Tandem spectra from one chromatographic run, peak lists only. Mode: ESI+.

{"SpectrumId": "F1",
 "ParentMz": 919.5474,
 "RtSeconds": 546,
 "mz_array": [919.555, 174.085, 790.007, 565.994, 677.987, 616.440, 727.460],
 "intensity_array": [100, 30, 26, 24, 23, 21, 20]}

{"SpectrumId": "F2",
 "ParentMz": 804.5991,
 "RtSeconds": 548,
 "mz_array": [804.604, 325.269, 172.120, 385.304, 135.107, 341.154, 714.484, 177.116, 802.529],
 "intensity_array": [100, 41, 34, 34, 31, 24, 24, 23, 23]}

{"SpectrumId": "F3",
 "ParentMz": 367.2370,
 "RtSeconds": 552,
 "mz_array": [367.238, 172.116, 365.273],
 "intensity_array": [100, 7, 6]}

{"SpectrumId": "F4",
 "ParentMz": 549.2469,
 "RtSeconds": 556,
 "mz_array": [549.251, 311.191, 476.217, 293.180, 329.198, 521.256, 477.222, 420.235, 547.399, 421.240, 312.195, 547.228, 490.222, 493.259],
 "intensity_array": [100, 48, 30, 30, 25, 22, 20, 20, 20, 15, 13, 11, 10, 10]}

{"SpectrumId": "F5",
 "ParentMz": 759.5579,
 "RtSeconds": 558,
 "mz_array": [759.557, 492.668, 741.567, 138.040, 522.429, 467.361, 731.481, 195.103, 304.260, 757.458],
 "intensity_array": [100, 9, 9, 8, 8, 7, 6, 6, 5, 5]}

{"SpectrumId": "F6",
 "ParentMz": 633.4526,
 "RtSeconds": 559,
 "mz_array": [633.454, 304.265, 630.453, 349.209, 219.128, 612.470, 485.783, 329.212, 307.263, 631.341, 353.235, 525.258, 631.179],
 "intensity_array": [100, 11, 10, 7, 6, 6, 6, 5, 4, 4, 4, 4, 4]}

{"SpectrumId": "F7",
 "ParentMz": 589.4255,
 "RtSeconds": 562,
 "mz_array": [589.427, 307.219, 311.187, 149.093, 307.278, 291.220, 587.404, 329.200, 587.262, 305.268],
 "intensity_array": [100, 10, 9, 7, 7, 7, 6, 6, 5, 5]}

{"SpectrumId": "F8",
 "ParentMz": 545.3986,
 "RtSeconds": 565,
 "mz_array": [545.404, 335.689, 503.336, 418.680, 379.191, 420.261, 230.118, 525.277, 476.214, 519.242, 520.225, 283.264, 505.290],
 "intensity_array": [100, 8, 7, 7, 6, 6, 6, 6, 5, 5, 5, 4, 4]}

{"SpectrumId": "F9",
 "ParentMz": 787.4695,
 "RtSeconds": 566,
 "mz_array": [787.474, 595.378, 675.346, 596.386, 657.337, 676.344, 533.351, 597.387, 179.109, 766.485, 677.136, 697.443, 124.998, 323.079],
 "intensity_array": [100, 32, 25, 17, 12, 12, 6, 6, 6, 6, 5, 5, 5, 5]}

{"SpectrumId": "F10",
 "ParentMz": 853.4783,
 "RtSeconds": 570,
 "mz_array": [853.481, 851.462, 170.022, 607.411, 851.540, 343.173, 569.286],
 "intensity_array": [100, 5, 5, 5, 5, 4, 4]}

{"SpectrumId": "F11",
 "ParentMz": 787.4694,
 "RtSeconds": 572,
 "mz_array": [787.471, 595.379, 675.344, 533.340, 596.384, 597.369, 676.342, 766.491, 367.106, 677.342, 476.470, 657.334, 570.283, 784.474],
 "intensity_array": [100, 21, 17, 11, 9, 8, 7, 7, 4, 4, 4, 4, 3, 3]}

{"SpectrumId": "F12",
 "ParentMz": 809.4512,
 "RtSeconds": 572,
 "mz_array": [809.453, 124.998, 169.022, 261.134, 133.082, 247.208, 527.374, 807.557, 807.441, 507.332, 184.073, 529.325, 532.317, 443.154],
 "intensity_array": [100, 6, 6, 4, 4, 3, 3, 3, 3, 3, 3, 2, 2, 2]}

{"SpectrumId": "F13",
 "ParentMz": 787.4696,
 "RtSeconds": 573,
 "mz_array": [787.473, 595.376, 675.347, 766.496, 657.336, 533.347, 676.348, 677.368, 596.392, 658.325, 659.354, 577.375, 376.682, 678.353],
 "intensity_array": [100, 25, 21, 8, 8, 7, 6, 6, 6, 5, 5, 5, 5, 5]}

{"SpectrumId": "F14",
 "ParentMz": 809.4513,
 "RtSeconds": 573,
 "mz_array": [809.454, 313.268, 169.027, 343.200, 307.732, 338.138, 564.304, 247.200, 109.095, 697.330, 436.294, 184.077, 443.146, 723.366],
 "intensity_array": [100, 6, 5, 5, 4, 4, 3, 3, 3, 3, 3, 3, 3, 2]}

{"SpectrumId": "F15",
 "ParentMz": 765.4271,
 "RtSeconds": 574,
 "mz_array": [765.428, 291.235, 125.001, 169.024, 247.203, 265.161, 529.312, 146.106, 188.082, 744.945, 201.109, 365.191, 762.412, 653.298],
 "intensity_array": [100, 4, 3, 3, 3, 2, 2, 2, 2, 2, 2, 2, 2, 2]}

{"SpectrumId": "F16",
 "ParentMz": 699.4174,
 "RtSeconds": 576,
 "mz_array": [699.421, 507.329, 587.295, 508.332, 445.291, 588.303, 446.297, 569.288, 489.315, 589.296, 570.284, 509.333, 415.277, 502.860],
 "intensity_array": [100, 57, 46, 23, 18, 15, 8, 8, 8, 6, 4, 4, 4, 3]}

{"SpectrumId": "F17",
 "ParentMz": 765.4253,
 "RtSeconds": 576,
 "mz_array": [765.428, 696.420, 363.131, 359.113, 653.319, 533.350, 247.203, 257.080, 654.327, 763.424, 369.301, 125.001],
 "intensity_array": [100, 3, 3, 3, 2, 2, 2, 2, 2, 2, 2, 2]}

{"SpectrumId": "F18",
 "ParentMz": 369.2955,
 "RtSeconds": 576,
 "mz_array": [369.295, 367.255, 204.835, 111.113, 327.162, 367.220, 329.182],
 "intensity_array": [100, 11, 7, 7, 7, 7, 6]}

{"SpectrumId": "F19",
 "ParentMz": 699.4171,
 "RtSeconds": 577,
 "mz_array": [699.420, 507.329, 587.295, 445.291, 508.331, 588.300, 446.296, 589.303, 509.336, 569.288, 489.323, 169.033, 337.210, 334.153],
 "intensity_array": [100, 63, 61, 16, 15, 15, 9, 8, 4, 4, 3, 3, 3, 3]}

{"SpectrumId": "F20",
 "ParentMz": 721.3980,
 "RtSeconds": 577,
 "mz_array": [721.401, 609.340, 681.420, 247.201, 121.060, 609.266, 457.196, 326.122, 125.001, 610.283, 489.317, 299.189, 701.147, 719.464],
 "intensity_array": [100, 6, 5, 4, 4, 4, 4, 4, 4, 3, 3, 3, 3, 3]}

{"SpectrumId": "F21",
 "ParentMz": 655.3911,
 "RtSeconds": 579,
 "mz_array": [655.395, 543.268, 463.303, 544.274, 464.305, 401.266, 109.102, 173.126, 323.188, 147.079, 545.315, 135.083, 641.418, 209.131],
 "intensity_array": [100, 85, 54, 34, 15, 15, 11, 10, 9, 8, 7, 7, 7, 6]}

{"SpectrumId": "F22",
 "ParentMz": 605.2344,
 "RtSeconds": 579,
 "mz_array": [605.238, 603.223, 500.220, 501.230, 527.204, 498.208, 529.218, 499.214, 497.194, 502.232, 530.229, 484.187, 487.210, 528.209],
 "intensity_array": [100, 71, 38, 31, 29, 29, 23, 18, 16, 13, 13, 12, 11, 11]}

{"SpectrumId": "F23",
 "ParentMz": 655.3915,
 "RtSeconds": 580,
 "mz_array": [655.394, 543.268, 463.304, 464.304, 544.273, 641.421, 581.397, 109.101, 213.129, 171.117, 411.269, 119.085, 149.097, 183.111],
 "intensity_array": [100, 71, 49, 27, 23, 23, 23, 20, 15, 14, 14, 14, 14, 12]}

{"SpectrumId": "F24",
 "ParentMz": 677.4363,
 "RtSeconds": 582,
 "mz_array": [677.433, 565.315, 121.065, 603.374, 124.999, 566.319, 565.242, 312.106, 169.025, 165.091, 247.204, 267.119, 337.188, 621.382],
 "intensity_array": [100, 52, 47, 43, 38, 36, 31, 30, 27, 24, 23, 22, 20, 20]}

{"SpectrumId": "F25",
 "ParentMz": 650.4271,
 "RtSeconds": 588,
 "mz_array": [543.269, 633.414, 463.305, 335.218, 336.219, 650.431, 634.416, 124.999, 647.441, 395.139, 124.077, 292.224, 648.757, 416.742],
 "intensity_array": [100, 91, 59, 44, 44, 41, 33, 27, 23, 21, 18, 18, 17, 17]}

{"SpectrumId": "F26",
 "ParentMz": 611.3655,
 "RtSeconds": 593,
 "mz_array": [499.242, 611.368, 419.278, 420.281, 500.246, 501.252, 481.227, 231.136, 357.231, 421.275, 146.984, 461.269, 609.328, 293.141],
 "intensity_array": [100, 97, 66, 34, 19, 11, 6, 6, 6, 5, 5, 5, 5, 4]}

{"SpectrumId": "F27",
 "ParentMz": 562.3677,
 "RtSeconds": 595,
 "mz_array": [562.370, 559.885, 560.389, 551.374, 276.159, 375.250, 559.371, 455.211, 344.757, 181.076, 244.043, 559.415, 321.247, 551.866],
 "intensity_array": [100, 26, 22, 11, 11, 11, 10, 10, 7, 7, 7, 7, 7, 7]}

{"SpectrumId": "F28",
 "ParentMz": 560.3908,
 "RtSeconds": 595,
 "mz_array": [551.384, 551.886, 428.266, 320.185, 177.111, 342.274, 337.163, 313.315, 544.444],
 "intensity_array": [100, 76, 63, 59, 51, 48, 42, 40, 39]}

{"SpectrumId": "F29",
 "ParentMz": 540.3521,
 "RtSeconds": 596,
 "mz_array": [540.355, 529.374, 538.377, 433.239, 133.084, 102.070, 265.161, 501.238, 311.248, 468.142, 504.231, 155.104, 455.334, 508.011],
 "intensity_array": [100, 10, 10, 10, 9, 7, 7, 7, 7, 6, 6, 6, 6, 6]}

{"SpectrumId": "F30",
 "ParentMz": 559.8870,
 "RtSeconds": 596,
 "mz_array": [559.889, 177.108, 439.245, 133.087, 551.384, 142.938, 551.870, 450.262, 439.756, 421.242, 548.912, 556.403, 558.317],
 "intensity_array": [100, 43, 40, 36, 32, 25, 24, 21, 20, 19, 19, 17, 17]}

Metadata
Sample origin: Cyanobacteria
Mass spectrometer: maXis
Preparation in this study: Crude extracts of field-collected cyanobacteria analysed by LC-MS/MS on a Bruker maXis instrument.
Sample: material: field-collected marine cyanobacteria crude extract; method: maXis LC-MS/MS
Data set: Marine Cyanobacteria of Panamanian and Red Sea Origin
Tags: cyanobacteria
MassIVE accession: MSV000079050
